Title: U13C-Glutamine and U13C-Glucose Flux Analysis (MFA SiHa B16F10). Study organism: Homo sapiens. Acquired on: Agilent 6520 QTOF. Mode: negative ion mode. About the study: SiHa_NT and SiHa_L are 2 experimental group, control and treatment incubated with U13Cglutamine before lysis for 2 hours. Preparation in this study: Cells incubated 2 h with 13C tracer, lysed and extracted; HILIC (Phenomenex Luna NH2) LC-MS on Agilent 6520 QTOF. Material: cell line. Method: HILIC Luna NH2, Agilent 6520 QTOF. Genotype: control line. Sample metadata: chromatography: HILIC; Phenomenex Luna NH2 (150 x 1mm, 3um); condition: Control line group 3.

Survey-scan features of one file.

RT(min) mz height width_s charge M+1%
3.82 486.284 1.9e3 19 - -
3.82 660.459 1.9e3 32 - -
3.82 170.078 1.2e3 12 - -
3.82 563.221 1.1e3 6 - -
3.84 435.296 1.6e3 20 - -
3.84 300.199 1.3e3 20 - -
3.84 351.125 1.2e3 9 - -
3.84 429.080 1.2e3 20 - -
3.84 731.527 1.1e3 14 - -
3.85 263.259 3.2e3 21 - -
3.85 356.179 1.6e3 7 - -
3.85 85.030 1.4e3 58 - -
3.85 885.618 1.2e3 8 - -
3.85 499.372 1.0e3 6 - -
3.87 391.288 2.6e3 59 - -
3.87 727.516 2.5e3 56 1 66
3.87 440.309 1.4e3 15 - -
3.87 539.323 1.2e3 29 - -
3.89 688.488 1.6e3 20 - -
3.89 298.246 1.4e3 20 - -
3.89 203.003 1.2e3 10 - -
3.89 661.459 1.0e3 25 - -
3.90 351.219 3.6e3 21 1 30
3.90 304.050 3.1e3 53 - -
3.90 214.094 3.0e3 47 - -
3.90 455.315 1.1e3 4 - -
3.90 351.131 1.1e3 5 - -
3.90 819.550 1.0e3 5 - -
3.92 226.018 2.1e3 13 - -
3.92 515.311 1.8e3 36 - -
3.92 1041.042 1.6e3 321 - -
3.92 166.061 1.3e3 12 - -
3.92 403.138 1.3e3 27 - -
3.92 744.521 1.1e3 28 - -
3.92 239.126 1.1e3 18 - -
3.94 439.299 2.5e3 22 - -
3.94 101.025 1.7e3 64 - -
3.94 235.180 1.4e3 52 - -
3.95 756.547 3.8e3 30 - -
3.95 243.068 1.9e3 19 - -
3.97 814.557 3.4e3 35 - -
3.97 90.020 2.7e3 37 - -
3.97 537.317 2.0e3 25 - -
3.97 740.538 1.6e3 29 - -
3.97 475.134 1.6e3 37 - -
3.97 535.302 1.4e3 25 - -
3.97 821.571 1.4e3 10 - -
3.97 499.376 1.4e3 20 - -
3.97 227.027 1.1e3 12 - -
3.99 143.035 1.8e3 74 - -
3.99 892.623 1.6e3 12 - -
3.99 231.213 1.3e3 17 - -
3.99 440.305 1.0e3 10 - -
4.00 482.175 2.7e3 27 - -
4.00 299.130 2.3e3 4 - -
4.00 704.575 1.7e3 27 - -
4.00 413.284 1.4e3 22 - -
4.00 567.210 1.4e3 11 - -
4.00 486.282 1.1e3 6 - -
4.00 222.054 1.0e3 7 - -
4.00 769.536 1.0e3 12 - -
4.02 687.484 3.4e3 28 - -
4.02 804.565 2.4e3 53 1 58
4.02 832.636 1.8e3 12 - -
4.02 815.587 1.7e3 19 - -
4.02 226.073 1.4e3 17 - -
4.02 831.640 1.2e3 15 - -
4.02 313.159 1.1e3 7 - -
4.02 298.149 1.1e3 7 - -
4.02 143.105 1.1e3 13 - -
4.04 243.064 2.3e3 43 - -
4.04 513.305 1.8e3 23 - -
4.04 235.225 1.7e3 22 - -
4.04 821.585 1.5e3 18 - -
4.04 848.606 1.4e3 13 - -
4.04 293.181 1.3e3 11 - -
4.05 700.561 2.6e3 29 1 40
4.05 225.185 2.1e3 21 - -
4.05 114.030 1.9e3 44 - -
4.05 233.220 1.8e3 19 - -
4.05 555.274 1.6e3 24 - -
4.05 367.357 1.5e3 28 - -
4.07 180.062 2.8e3 48 - -
4.07 71.015 1.5e3 62 - -
4.07 893.597 1.1e3 9 - -
4.09 507.272 2.2e3 26 - -
4.09 767.557 1.4e3 28 1 70
4.09 447.137 1.1e3 10 - -
4.09 222.049 1.1e3 9 - -
4.10 856.509 2.6e3 23 - -
4.10 830.645 2.0e3 21 - -
4.10 277.141 1.9e3 21 - -
4.12 380.152 3.8e3 42 - -
4.12 882.523 2.8e3 24 - -
4.12 892.606 2.1e3 10 - -
4.12 91.032 2.1e3 63 - -
4.12 767.550 1.7e3 18 1 57
4.14 187.084 3.6e3 56 - -
4.14 866.565 1.3e3 10 - -
4.14 417.076 1.2e3 11 - -
